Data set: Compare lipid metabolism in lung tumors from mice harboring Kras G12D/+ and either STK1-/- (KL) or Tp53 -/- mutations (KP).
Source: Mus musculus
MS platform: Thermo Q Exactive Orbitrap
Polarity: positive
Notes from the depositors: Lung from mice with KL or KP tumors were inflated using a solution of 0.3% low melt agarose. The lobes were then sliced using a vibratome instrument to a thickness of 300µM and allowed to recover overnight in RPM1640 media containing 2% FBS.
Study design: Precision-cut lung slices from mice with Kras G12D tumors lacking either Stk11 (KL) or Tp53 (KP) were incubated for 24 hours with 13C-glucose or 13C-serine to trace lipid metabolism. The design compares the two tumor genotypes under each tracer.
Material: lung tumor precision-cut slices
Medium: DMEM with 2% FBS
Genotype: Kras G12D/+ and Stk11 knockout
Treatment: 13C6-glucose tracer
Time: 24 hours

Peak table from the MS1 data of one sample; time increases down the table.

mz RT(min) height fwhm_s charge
980.767 15.63 8.9e5 20 -
948.801 15.64 6.0e6 25 -
951.811 15.64 5.2e6 25 1
973.804 15.64 5.1e6 21 -
899.762 15.64 2.3e6 14 -
678.675 15.64 1.8e6 6 1
897.694 15.65 4.4e6 29 -
682.597 15.65 9.8e5 7 1
748.696 15.66 1.7e6 29 -
685.607 15.66 1.4e6 7 1
902.774 15.66 1.2e6 17 -
938.837 15.67 9.3e5 23 -
914.672 15.67 7.7e5 29 -
904.778 15.68 1.9e6 16 -
896.709 15.68 1.6e6 19 1
893.699 15.68 1.6e6 18 -
889.762 15.68 1.5e6 34 -
910.789 15.68 1.4e6 44 -
551.503 15.68 1.2e6 48 -
689.621 15.68 1.1e6 7 1
749.699 15.68 9.2e5 34 -
781.711 15.68 8.5e5 29 -
897.852 15.68 8.1e5 14 1
626.608 15.68 7.7e5 7 1
901.866 15.68 7.2e5 16 1
949.804 15.69 3.9e6 27 1
882.804 15.69 2.9e6 16 -
881.800 15.69 2.8e6 16 -
974.808 15.69 2.7e6 18 -
928.807 15.69 2.6e6 24 1
1005.867 15.69 2.2e6 44 -
742.649 15.69 2.1e6 17 -
978.821 15.69 2.0e6 18 -
935.827 15.69 1.7e6 30 -
953.817 15.69 1.6e6 23 1
890.831 15.69 1.5e6 17 -
934.823 15.69 1.5e6 37 -
900.765 15.69 1.5e6 15 -
906.789 15.69 7.8e5 16 -
892.835 15.69 7.6e5 13 -
900.864 15.69 7.2e5 8 -
888.823 15.70 2.5e6 20 -
646.649 15.70 2.2e6 7 1
627.534 15.70 1.2e6 30 -
883.806 15.72 3.2e6 17 -
664.660 15.72 2.5e6 7 1
999.812 15.72 1.8e6 18 -
728.633 15.72 1.2e6 6 1
996.802 15.73 3.7e6 15 1
933.822 15.73 9.5e5 22 -
700.624 15.73 7.2e5 6 -
929.747 15.73 1.0e6 19 -
932.755 15.73 8.1e5 16 -
877.726 15.74 7.8e6 17 1
889.827 15.74 3.4e6 17 -
927.741 15.74 2.9e6 24 -
937.837 15.74 1.9e6 31 -
891.833 15.74 1.6e6 18 -
890.765 15.74 1.1e6 27 -
917.803 15.74 7.6e5 15 -
828.694 15.74 6.8e5 20 -
939.842 15.75 1.4e6 21 1
1000.815 15.75 1.3e6 16 -
694.636 15.76 1.0e6 18 1
894.703 15.76 9.1e5 16 -
922.768 15.77 5.7e6 6 -
833.773 15.77 1.3e6 22 1
900.798 15.77 6.9e5 10 -
899.860 15.78 7.9e5 16 -
895.846 15.78 7.4e5 11 1
826.688 15.79 3.6e6 24 1
930.751 15.79 3.4e6 26 1
928.743 15.79 1.7e6 25 -
839.653 15.79 7.0e5 18 -
829.760 15.80 2.7e6 23 1
823.678 15.80 2.6e6 20 1
880.796 15.80 2.4e6 17 -
988.917 15.80 1.0e6 53 -
732.613 15.80 1.0e6 7 1
768.649 15.80 9.1e5 8 1
828.758 15.80 1.9e6 21 -
554.513 15.80 1.0e6 42 -
570.545 15.80 8.5e5 7 1
842.664 15.80 7.8e5 24 1
865.760 15.82 6.9e5 18 -
913.668 15.83 1.2e6 27 -
898.724 15.83 8.3e5 12 1
783.717 15.84 2.2e6 23 1
1024.735 15.84 1.4e6 12 1
932.843 15.84 1.3e6 14 1
1021.726 15.84 1.3e6 11 1
883.748 15.85 1.5e6 21 -
898.761 15.87 3.4e6 36 -
1470.025 15.87 9.0e5 8 -
900.703 15.87 5.0e6 27 1
916.677 15.87 1.6e6 23 1
814.671 15.87 9.6e5 6 -
711.623 15.87 9.4e5 8 -
780.707 15.88 1.7e6 25 -
708.613 15.89 1.2e6 7 1
712.626 15.89 9.4e5 5 -
715.637 15.89 7.9e5 8 1
601.519 15.89 7.4e5 10 1
1451.995 15.90 7.3e5 9 -
1031.883 15.90 6.8e5 30 -
850.688 15.91 1.7e6 13 1
902.711 15.91 1.0e6 23 -
1469.022 15.92 9.7e5 8 -
714.603 15.92 8.3e5 5 -
713.630 15.92 8.2e5 8 -
939.775 15.93 9.6e5 16 -
1452.999 15.93 7.3e5 8 1
986.910 15.93 3.5e6 82 1
847.679 15.95 1.4e6 12 -
933.788 15.97 1.9e6 24 -
931.842 15.97 1.6e6 24 -
856.766 15.97 1.2e6 16 -
824.655 15.97 9.4e5 8 1
755.667 15.97 6.9e5 25 -
857.769 15.98 1.3e6 16 -
855.763 16.00 3.6e6 16 -
934.791 16.00 1.3e6 17 -
908.841 16.00 1.1e6 13 1
873.714 16.00 7.0e5 15 1
876.863 16.00 1.8e6 17 -
752.718 16.00 8.6e5 27 -
964.687 16.00 7.5e5 15 1
1030.879 16.01 9.0e5 30 -
744.649 16.01 8.6e5 7 -
858.773 16.01 7.1e5 15 1
866.768 16.03 6.8e5 16 -
860.809 16.06 6.0e6 19 -
854.759 16.06 5.7e6 18 -
750.712 16.06 5.2e6 30 -
867.834 16.06 5.0e6 15 1
947.709 16.06 3.7e6 19 1
875.860 16.06 3.1e6 17 -
877.866 16.06 2.6e6 17 1
873.853 16.06 2.5e6 17 1
871.845 16.06 2.1e6 15 1
872.710 16.06 1.8e6 15 -
963.683 16.06 1.1e6 19 -
880.877 16.06 1.1e6 14 -
899.702 16.06 1.0e6 34 -
518.368 16.06 7.7e5 56 -
864.763 16.06 7.4e5 9 -
856.736 16.07 7.4e6 19 -
857.800 16.07 3.7e6 17 -
720.650 16.07 2.5e6 9 1
966.693 16.07 1.1e6 17 -
869.700 16.07 1.1e6 8 -
870.843 16.07 1.0e6 14 -
881.880 16.07 1.0e6 14 1
893.801 16.07 6.9e5 10 -
859.806 16.08 5.9e6 17 -
853.726 16.08 4.3e6 17 1
862.817 16.09 6.3e6 16 -
866.830 16.09 4.2e6 17 -
869.839 16.09 1.5e6 16 -
967.697 16.09 8.0e5 17 1
858.803 16.10 3.2e6 18 -
578.513 16.10 1.9e6 20 -
950.719 16.11 4.4e6 18 1
949.778 16.11 7.1e5 8 -
751.715 16.12 2.9e6 31 -
856.796 16.12 2.4e6 16 -
879.873 16.12 1.8e6 17 -
685.613 16.12 9.6e5 9 1
857.739 16.13 4.2e6 19 1
575.503 16.13 1.4e6 28 1
883.787 16.13 8.1e5 12 -
728.634 16.14 1.2e6 8 1
913.769 16.14 9.1e5 17 -
877.768 16.14 2.6e6 11 -
881.782 16.14 1.7e6 14 -
810.755 16.14 1.1e6 16 -
820.784 16.14 9.6e5 20 -
579.517 16.14 7.6e5 18 -
666.676 16.15 7.9e5 7 -
901.760 16.16 9.3e5 11 1
879.775 16.17 2.4e6 12 1
699.595 16.17 2.0e6 7 1
893.682 16.17 1.1e6 13 1
882.787 16.17 9.2e5 13 -
727.566 16.18 3.0e6 7 1
744.592 16.18 2.7e6 7 1
930.782 16.18 2.2e6 15 1
889.668 16.18 1.6e6 13 1
878.772 16.18 1.5e6 10 -
876.703 16.19 7.6e6 15 1
819.780 16.19 1.2e6 30 -
892.678 16.21 1.9e6 14 -
994.329 16.21 6.8e5 6 1
887.825 16.21 6.5e6 25 -
873.694 16.21 6.0e6 17 1
933.731 16.21 1.0e6 12 1
954.755 16.23 1.5e6 18 1
933.764 16.24 7.3e5 17 -
833.733 16.25 3.5e6 12 1
537.524 16.25 2.7e6 25 -
